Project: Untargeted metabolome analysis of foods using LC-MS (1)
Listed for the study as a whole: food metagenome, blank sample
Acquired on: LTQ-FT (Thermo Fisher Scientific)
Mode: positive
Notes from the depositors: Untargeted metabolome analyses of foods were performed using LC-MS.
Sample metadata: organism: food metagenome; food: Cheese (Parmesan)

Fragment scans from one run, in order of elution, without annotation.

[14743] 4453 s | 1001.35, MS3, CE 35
m/z	abundance
353.888	0.091
578.936	0.313
598.041	0.114
603.943	0.173
674.320	0.230
695.295	0.598
697.955	0.405
719.316	0.188
770.254	0.122
827.322	0.220
828.032	1.000
829.216	0.234
848.636	0.312
859.429	0.230
876.254	0.091
895.709	0.482
919.543	0.114
940.375	0.839
951.577	0.421
966.022	0.517
976.060	0.185
977.338	0.506

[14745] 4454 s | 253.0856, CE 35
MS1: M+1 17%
m/z	abundance
110.041	0.010
129.108	0.081
151.013	1.000
151.804	0.017
169.045	0.024
175.144	0.013
182.104	0.017
191.141	0.017
193.179	0.015
194.136	0.015
197.016	0.053
210.954	0.024
217.240	0.029
225.093	0.153
235.155	0.264
237.990	0.169
239.138	0.018

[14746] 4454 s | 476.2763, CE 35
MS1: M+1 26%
m/z	abundance
335.284	1.000
458.238	0.057

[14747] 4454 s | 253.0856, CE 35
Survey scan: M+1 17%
m/z	abundance
128.988	0.085
150.950	1.000
152.067	0.278
167.031	0.058
182.151	0.033
194.180	0.044
195.248	0.034
197.135	0.036
198.214	0.048
208.195	0.084
210.133	0.043
211.150	0.059
217.151	0.057
225.116	0.163
236.790	0.038
238.153	0.361
239.152	0.068

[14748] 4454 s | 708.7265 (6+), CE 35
m/z	abundance
692.326	0.508
753.556	0.263
761.790	0.754
773.089	0.408
775.938	0.326
781.398	0.760
795.564	0.553
798.206	0.967
801.297	0.734
827.569	0.344
828.496	0.470
882.632	0.416
940.895	0.312
951.690	0.410
976.361	0.391
977.049	0.877
1001.174	0.337
1900.111	0.303
1947.943	1.000
1951.617	0.369
1958.219	0.365
1995.178	0.496

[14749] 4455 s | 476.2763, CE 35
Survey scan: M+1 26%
m/z	abundance
188.094	0.012
194.139	0.021
259.175	0.019
275.219	0.014
291.312	0.013
336.222	1.000
348.180	0.021
358.924	0.010
401.443	0.012
403.334	0.019
438.680	0.015
444.033	0.010
458.670	0.038
459.374	0.062

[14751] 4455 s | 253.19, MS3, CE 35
m/z	abundance
210.186	0.716
225.288	1.000

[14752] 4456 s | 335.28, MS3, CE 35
m/z	abundance
105.010	0.224
106.970	0.550
108.972	0.349
118.986	0.351
121.158	0.327
123.127	0.530
131.055	0.243
133.046	0.340
134.942	0.606
139.030	0.209
145.180	0.257
147.230	0.552
149.161	0.646
159.085	0.505
161.204	0.630
173.126	1.000
175.046	0.487
177.178	0.432
187.162	0.475
217.186	0.246
261.066	0.803
317.282	0.225

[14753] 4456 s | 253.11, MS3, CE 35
m/z	abundance
106.782	0.157
148.156	0.580
150.985	1.000
164.691	0.039
169.146	0.200
179.033	0.156
182.104	0.137
185.147	0.203
190.029	0.153
225.259	0.226
238.283	0.748

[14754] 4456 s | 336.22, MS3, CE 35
m/z	abundance
116.698	0.454
119.006	0.394
120.049	0.797
121.064	0.529
122.029	0.406
130.924	1.000
133.056	0.444
134.574	0.330
135.252	0.393
136.173	0.400
137.064	0.758
145.024	0.668
146.928	0.611
149.164	0.369
160.283	0.730
161.025	0.637
162.053	0.671
177.971	0.669
188.011	0.547
243.080	0.921
244.390	0.612
292.654	0.629

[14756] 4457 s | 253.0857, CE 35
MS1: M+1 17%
m/z	abundance
102.968	0.019
118.932	0.020
121.101	0.028
122.956	0.022
129.040	0.028
151.044	1.000
152.018	0.042
163.158	0.011
165.208	0.075
175.015	0.013
179.146	0.029
189.159	0.015
191.122	0.024
197.243	0.024
207.162	0.026
211.147	0.018
225.141	0.064
235.170	0.259
235.865	0.027
238.109	0.129

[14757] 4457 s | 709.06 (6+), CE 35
m/z	abundance
692.237	0.685
726.426	0.320
761.599	0.369
762.283	0.301
778.050	0.244
781.414	1.000
795.130	0.344
795.932	0.248
798.607	0.317
801.398	0.629
802.151	0.815
817.467	0.217
827.435	0.280
828.350	0.306
940.535	0.332
951.824	0.710
969.890	0.230
972.618	0.349
976.577	0.432
1905.779	0.228
1987.784	0.253
1988.630	0.454

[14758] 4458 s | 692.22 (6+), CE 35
m/z	abundance
648.820	0.207
673.447	0.201
722.034	0.230
733.758	0.156
756.103	0.368
757.006	0.155
778.167	1.000
781.835	0.843
807.917	0.277
808.654	0.212
882.257	0.143
883.250	0.170
991.252	0.113
1898.111	0.111
1905.864	0.148
1921.344	0.309
1943.313	0.114
1963.676	0.223
1993.466	0.467
1994.367	0.156
1995.980	0.551
1998.894	0.118

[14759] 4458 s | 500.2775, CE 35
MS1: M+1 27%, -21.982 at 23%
m/z	abundance
267.337	0.039
359.328	1.000
454.201	0.011
482.371	0.096

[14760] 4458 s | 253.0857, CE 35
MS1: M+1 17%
m/z	abundance
129.008	0.091
151.062	1.000
152.062	0.175
179.206	0.028
185.200	0.085
197.155	0.063
211.240	0.059
225.264	0.164
226.187	0.069
235.186	0.138
236.199	0.080
238.201	0.239
239.161	0.028

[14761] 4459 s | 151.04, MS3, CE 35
m/z	abundance
95.013	1.000
106.693	0.390
122.951	0.512

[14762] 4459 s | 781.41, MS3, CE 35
m/z	abundance
461.687	1.000
608.581	0.531
761.006	0.160

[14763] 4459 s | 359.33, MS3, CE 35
m/z	abundance
119.070	0.399
121.134	0.143
130.973	1.000
133.172	0.325
143.088	0.572
145.026	0.568
157.047	0.161
159.189	0.202
160.944	0.201
171.375	0.131
173.155	0.780
183.142	0.279
185.345	0.557
197.055	0.653
199.047	0.423
201.270	0.801
211.351	0.183
213.088	0.281
225.192	0.153
267.225	0.573
269.505	0.249
285.166	0.217

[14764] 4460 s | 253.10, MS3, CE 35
m/z	abundance
128.938	0.815
151.020	1.000
170.289	0.309
216.959	0.184
225.223	0.247
239.132	0.225

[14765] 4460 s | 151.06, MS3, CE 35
m/z	abundance
82.716	1.000
122.918	0.487

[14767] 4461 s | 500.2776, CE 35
m/z	abundance
267.186	0.016
359.337	1.000
482.084	0.068
482.757	0.011

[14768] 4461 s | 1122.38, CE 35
m/z	abundance
324.224	0.364
723.035	0.299
756.501	0.225
830.649	0.172
837.106	0.224
868.343	0.286
890.105	0.169
898.498	0.177
899.780	0.265
990.311	0.458
1008.428	0.535
1011.878	0.242
1041.236	0.155
1064.495	0.981
1071.058	0.173
1073.807	0.152
1074.410	0.155
1092.559	1.000
1095.618	0.160
1097.138	0.295
1100.647	0.249
1106.429	0.485

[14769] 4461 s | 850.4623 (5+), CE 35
m/z	abundance
761.688	0.131
801.237	0.136
809.492	0.122
827.136	0.198
828.140	0.163
830.502	0.210
941.550	0.184
951.753	0.166
969.436	0.140
970.066	0.129
972.298	0.141
976.694	0.889
997.115	0.181
997.904	0.105
1001.313	1.000
1002.021	0.302
1002.740	0.108
1171.899	0.106
1301.446	0.154
1929.372	0.147
1970.173	0.122
1997.540	0.516

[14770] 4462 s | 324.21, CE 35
m/z	abundance
212.131	0.022
268.173	1.000
306.277	0.011

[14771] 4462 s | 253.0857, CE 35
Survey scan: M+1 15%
m/z	abundance
103.005	0.023
128.877	0.048
136.956	0.041
149.103	0.057
151.030	1.000
152.003	0.236
153.107	0.052
155.168	0.025
161.110	0.027
167.137	0.033
183.915	0.110
185.157	0.150
186.108	0.051
194.114	0.026
197.155	0.025
206.078	0.056
217.206	0.069
225.244	0.067
226.196	0.025
236.121	0.133
238.099	0.413
239.057	0.088

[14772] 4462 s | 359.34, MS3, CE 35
m/z	abundance
119.038	0.196
129.045	0.272
130.913	0.190
145.003	0.302
150.819	0.137
159.154	0.334
169.140	0.142
171.153	0.192
173.313	0.424
175.250	0.265
185.138	0.360
187.293	0.150
197.335	0.583
199.129	1.000
201.092	0.700
211.002	0.573
213.158	0.130
215.050	0.160
225.228	0.377
239.283	0.344
267.284	0.899
285.442	0.385

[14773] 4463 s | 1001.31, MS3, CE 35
m/z	abundance
406.244	1.000
423.017	0.105
447.522	0.310
450.123	0.502
451.465	0.261
784.602	0.351
875.640	0.218
907.927	0.936
967.630	0.333
976.338	0.381
979.838	0.273

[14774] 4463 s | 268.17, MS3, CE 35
m/z	abundance
212.155	1.000
252.234	0.074

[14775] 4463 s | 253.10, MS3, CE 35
m/z	abundance
129.031	0.163
150.876	1.000
164.936	0.123
224.862	0.236
237.892	0.068

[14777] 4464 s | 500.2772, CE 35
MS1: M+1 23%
m/z	abundance
185.088	0.011
201.218	0.019
267.123	0.022
328.286	0.011
346.334	0.015
359.278	1.000
482.265	0.072
490.474	0.012

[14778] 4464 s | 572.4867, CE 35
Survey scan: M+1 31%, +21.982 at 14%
m/z	abundance
286.052	0.024
295.199	0.013
299.297	0.144
312.156	0.014
327.239	0.523
355.367	0.180
357.384	0.017
383.458	0.248
411.473	0.203
439.387	1.000
440.021	0.015
467.462	0.037
472.973	0.059
480.075	0.033
513.935	0.050
523.219	0.015
531.462	0.014
536.490	0.060
537.395	0.012
544.427	0.013
545.073	0.018
554.306	0.057

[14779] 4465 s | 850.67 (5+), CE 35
m/z	abundance
828.562	0.259
830.355	0.239
951.791	0.418
969.614	0.316
976.626	0.804
977.448	0.239
1001.222	1.000
1002.200	0.338
1903.055	0.448
1911.508	0.310
1951.782	0.565
1957.385	0.315
1979.585	0.842
1980.581	0.449
1981.238	0.247
1987.164	0.737
1988.527	0.670
1989.557	0.489
1991.762	0.403
1996.272	0.336
1997.786	0.233
1999.092	0.353

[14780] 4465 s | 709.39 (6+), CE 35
m/z	abundance
674.777	0.164
690.429	0.241
692.175	0.649
753.559	0.193
761.973	0.289
776.469	0.156
781.478	1.000
787.298	0.245
794.746	0.236
795.754	0.248
798.422	0.544
799.630	0.161
801.291	0.350
801.985	0.586
951.671	0.157
976.489	0.809
977.235	0.194
1001.176	0.314
1971.509	0.462
1991.311	0.258
1995.582	0.239
1998.646	0.733

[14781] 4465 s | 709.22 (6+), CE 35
m/z	abundance
690.831	0.250
692.615	0.434
735.961	0.237
749.486	0.282
761.624	0.649
775.408	0.260
781.721	0.407
782.513	0.229
787.046	0.245
795.847	0.296
798.166	0.484
801.391	0.425
802.291	0.238
827.831	0.272
951.741	0.565
972.281	0.292
976.616	0.764
1001.367	0.471
1958.380	0.344
1985.408	0.382
1992.311	1.000
1996.178	0.665

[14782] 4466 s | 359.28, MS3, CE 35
m/z	abundance
105.075	0.083
118.937	0.291
128.037	0.167
133.117	0.168
145.240	0.709
146.696	0.109
149.039	0.152
159.151	0.562
161.098	0.327
171.122	0.448
173.207	0.301
183.120	0.178
185.311	0.140
189.275	0.185
197.191	0.391
201.016	0.418
213.113	0.207
225.221	0.289
239.424	0.098
257.312	0.091
267.347	1.000
285.229	0.203

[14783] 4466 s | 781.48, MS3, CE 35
m/z	abundance
226.924	0.114
376.389	0.088
398.291	0.060
585.411	0.528
674.900	0.326
693.690	0.209
714.242	0.452
723.826	0.166
735.932	1.000
746.012	0.136
750.087	0.120
756.164	0.618
761.613	0.569

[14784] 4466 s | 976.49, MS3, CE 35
m/z	abundance
374.377	0.257
469.955	0.090
545.499	0.090
584.330	0.098
860.662	0.098
921.135	0.714
948.124	0.576
963.621	1.000

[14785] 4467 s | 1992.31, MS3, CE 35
m/z	abundance
1878.188	0.080
1884.301	0.061
1904.827	0.812
1917.496	0.118
1925.247	0.072
1926.185	0.054
1927.717	0.137
1954.995	0.054
1959.597	0.064
1965.690	0.128
1966.851	0.165
1968.480	0.106
1970.527	0.458
1972.870	1.000
1974.086	0.484
1974.809	0.055
1980.036	0.113
1981.962	0.745
1982.834	0.118
1984.057	0.283
1986.656	0.135
1990.782	0.079

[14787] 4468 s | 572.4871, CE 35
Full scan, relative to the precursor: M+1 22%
m/z	abundance
162.081	0.031
271.209	0.047
283.025	0.018
299.325	0.157
327.270	0.394
351.428	0.021
355.367	0.170
363.300	0.017
383.456	0.256
411.424	0.296
437.486	0.023
439.471	1.000
449.450	0.059
461.497	0.021
467.423	0.025
473.422	0.032
543.258	0.058
548.603	0.022
549.636	0.045
550.280	0.031
554.251	0.085
555.289	0.015

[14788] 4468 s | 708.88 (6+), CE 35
m/z	abundance
665.634	0.225
692.008	0.230
758.164	0.159
781.416	0.464
795.474	0.446
798.684	0.296
883.019	0.322
976.408	0.401
1001.542	0.223
1827.298	0.315
1846.168	0.194
1888.200	0.160
1955.721	0.528
1960.957	0.253
1963.150	0.167
1964.888	0.639
1968.641	0.385
1976.343	1.000
1978.350	0.248
1981.183	0.234
1982.559	0.205
1995.516	0.753

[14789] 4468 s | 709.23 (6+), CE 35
m/z	abundance
689.034	0.256
692.325	0.610
753.477	0.304
761.635	0.904
776.111	0.562
781.507	0.803
795.317	0.326
798.217	0.936
799.084	0.468
801.455	0.720
802.256	1.000
824.211	0.289
915.696	0.246
951.848	0.536
976.521	0.868
1001.293	0.649
1002.246	0.379
1947.390	0.547
1963.063	0.471
1968.629	0.419
1986.111	0.250
1996.851	0.259

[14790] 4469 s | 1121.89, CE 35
m/z	abundance
422.261	0.156
470.275	0.184
625.631	0.265
731.157	0.462
779.975	0.293
878.354	0.418
879.221	0.261
898.605	0.183
924.773	0.147
985.644	0.441
990.157	1.000
991.635	0.169
1003.268	0.333
1008.346	0.267
1018.716	0.136
1036.010	0.142
1053.825	0.215
1064.036	0.580
1065.778	0.300
1087.531	0.542
1090.368	0.114
1092.444	0.662

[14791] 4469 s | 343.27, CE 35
m/z	abundance
123.076	0.013
297.226	0.021
307.155	0.039
325.377	1.000

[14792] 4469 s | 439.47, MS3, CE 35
m/z	abundance
137.009	0.219
155.109	0.162
161.007	0.153
211.180	0.841
238.927	1.000
241.354	0.304
298.873	0.104
405.853	0.266

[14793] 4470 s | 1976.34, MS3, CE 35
m/z	abundance
1836.500	0.223
1864.513	0.182
1874.367	0.220
1876.980	0.373
1878.037	0.240
1884.939	0.145
1910.001	0.283
1915.158	0.230
1922.258	0.166
1935.400	0.943
1939.236	0.193
1947.083	0.150
1959.877	0.151
1962.281	1.000
1963.289	0.480
1965.022	0.616
1966.148	0.161
1969.923	0.476
1970.751	0.172
1971.446	0.440
1973.006	0.143
1974.613	0.194

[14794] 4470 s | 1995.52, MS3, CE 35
m/z	abundance
1805.849	0.542
1889.669	0.240
1896.016	0.271
1904.816	0.343
1914.535	0.190
1920.162	0.673
1924.642	0.254
1927.895	0.408
1929.631	0.285
1932.229	0.680
1934.362	0.441
1935.516	0.823
1949.001	0.490
1950.801	0.229
1960.008	0.280
1974.621	0.200
1976.865	0.190
1980.170	0.532
1982.835	0.201
1989.242	0.395
1990.847	0.322
1992.413	1.000

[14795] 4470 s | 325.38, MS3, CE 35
m/z	abundance
94.880	0.103
109.015	0.069
130.973	0.087
135.033	0.059
150.134	0.041
156.345	0.092
164.861	0.043
169.037	0.151
173.063	0.084
174.022	0.039
182.804	0.059
193.174	0.104
206.968	0.074
211.104	0.063
225.070	0.077
229.203	0.067
237.246	0.053
247.225	0.839
269.390	0.239
289.143	0.154
305.182	0.037
307.305	1.000

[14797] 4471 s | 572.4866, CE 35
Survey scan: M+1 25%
m/z	abundance
217.140	0.014
299.171	0.116
327.277	0.613
355.417	0.263
383.328	0.357
411.303	0.159
418.680	0.018
423.352	0.011
426.376	0.016
431.754	0.018
439.452	1.000
455.129	0.038
456.770	0.017
473.361	0.011
480.400	0.032
494.822	0.011
501.463	0.020
518.548	0.013
522.881	0.024
525.388	0.014
531.422	0.019
554.783	0.065

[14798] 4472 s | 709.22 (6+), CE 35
m/z	abundance
639.736	0.267
686.675	0.338
690.485	0.306
692.745	0.303
761.650	0.462
775.970	0.345
781.623	0.921
795.418	0.531
797.746	0.416
798.480	0.470
828.239	0.306
919.747	0.269
951.764	0.545
976.632	1.000
1001.263	0.456
1917.116	0.458
1928.684	0.282
1978.398	0.707
1983.928	0.400
1985.091	0.272
1986.601	0.401
1996.213	0.650

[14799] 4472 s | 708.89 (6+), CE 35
m/z	abundance
692.149	0.489
695.697	0.168
761.850	0.369
781.381	0.624
795.571	0.297
798.160	0.324
801.222	0.308
802.172	0.269
976.510	0.468
977.303	0.178
1001.117	0.249
1001.787	0.173
1922.957	0.256
1942.120	0.280
1944.414	0.343
1959.656	0.227
1967.293	0.188
1972.774	0.202
1980.019	0.175
1991.265	0.331
1993.975	1.000
1999.038	0.181

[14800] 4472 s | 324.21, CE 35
m/z	abundance
212.157	0.025
268.164	1.000
296.376	0.012
306.376	0.012

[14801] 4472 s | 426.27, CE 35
m/z	abundance
285.308	0.304
365.227	0.046
366.218	0.010
382.202	0.014
408.215	1.000

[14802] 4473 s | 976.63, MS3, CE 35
m/z	abundance
343.218	0.099
376.355	0.229
396.271	0.199
419.248	0.103
480.970	0.227
681.461	0.090
683.488	0.148
757.063	0.221
776.193	0.073
809.971	0.225
828.342	0.724
869.396	0.085
873.120	0.114
882.552	0.305
902.936	0.592
910.945	0.354
915.537	0.715
919.701	1.000
931.736	0.496
934.787	0.160
939.678	0.380
959.373	0.839

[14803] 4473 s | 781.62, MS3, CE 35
m/z	abundance
612.442	0.149
679.947	0.435
735.093	0.136
754.721	0.740
758.209	1.000

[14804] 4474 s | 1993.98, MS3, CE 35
m/z	abundance
1812.862	0.238
1816.643	0.423
1875.736	0.236
1889.822	0.242
1928.557	0.183
1929.465	0.361
1933.486	0.564
1943.682	1.000
1958.717	0.157
1961.023	0.158
1963.577	0.347
1965.592	0.437
1966.286	0.639
1970.064	0.192
1972.877	0.664
1977.521	0.224
1978.582	0.803
1979.865	0.216
1981.398	0.216
1985.531	0.321
1986.702	0.152
1987.781	0.681

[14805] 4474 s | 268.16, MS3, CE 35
m/z	abundance
184.036	0.014
212.147	1.000
252.181	0.065

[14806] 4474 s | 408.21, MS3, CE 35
m/z	abundance
233.056	0.080
254.325	0.161
310.320	0.082
348.619	0.135
361.159	0.143
365.115	1.000

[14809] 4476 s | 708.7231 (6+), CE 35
m/z	abundance
690.192	0.116
692.230	0.117
699.101	0.085
761.578	0.125
781.415	0.199
796.017	0.106
798.242	0.114
801.673	0.174
828.289	0.085
951.914	0.085
976.293	0.135
1001.161	0.132
1903.510	0.087
1933.510	1.000
1942.512	0.460
1960.977	0.123
1966.205	0.098
1974.869	0.149
1979.665	0.090
1996.082	0.327
1997.408	0.137
1998.061	0.133

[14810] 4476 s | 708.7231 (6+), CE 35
m/z	abundance
675.040	0.178
686.714	0.174
692.267	0.224
761.798	0.178
780.992	0.267
781.738	0.219
782.362	0.151
795.390	0.344
828.267	0.206
915.962	0.165
940.257	0.163
1001.080	0.219
1926.858	0.433
1941.208	0.178
1959.289	0.416
1961.013	0.314
1972.971	1.000
1984.439	0.323
1985.882	0.432
1991.276	0.299
1995.899	0.251
1999.175	0.535

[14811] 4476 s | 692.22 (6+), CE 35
m/z	abundance
670.759	0.156
721.866	0.204
733.274	0.395
755.909	0.193
758.063	0.173
774.298	0.201
777.983	0.602
778.748	0.536
781.691	1.000
807.870	0.311
808.513	0.217
916.020	0.166
1951.471	0.275
1965.049	0.229
1969.398	0.412
1972.636	0.437
1974.854	0.312
1977.693	0.261
1985.248	0.273
1985.900	0.256
1995.748	0.636
1997.259	0.459

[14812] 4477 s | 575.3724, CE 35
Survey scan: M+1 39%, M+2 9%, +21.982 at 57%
m/z	abundance
225.200	0.138
275.972	0.103
300.258	0.153
339.149	0.124
357.117	0.186
362.775	0.126
407.140	0.211
413.663	0.364
439.327	0.236
450.134	0.134
461.387	0.127
499.367	0.157
527.001	0.899
531.529	0.180
537.206	0.165
538.262	0.127
539.129	1.000
556.895	0.970
557.668	0.312
558.707	0.137
565.488	0.422
568.014	0.229

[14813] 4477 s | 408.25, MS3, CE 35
m/z	abundance
254.431	0.073
285.358	0.042
293.331	0.060
362.717	0.046
364.697	0.065
365.323	1.000
390.016	0.121

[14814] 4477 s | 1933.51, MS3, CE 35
m/z	abundance
1595.621	0.031
1726.163	0.046
1789.236	0.080
1794.155	0.056
1850.970	0.072
1869.403	0.057
1874.067	0.131
1880.825	0.067
1886.318	0.039
1888.560	0.112
1897.207	0.202
1901.711	0.031
1903.456	0.118
1909.376	0.062
1912.304	0.399
1914.602	0.088
1918.622	0.113
1920.076	0.249
1922.681	1.000
1924.544	0.513
1927.075	0.368
1927.992	0.619
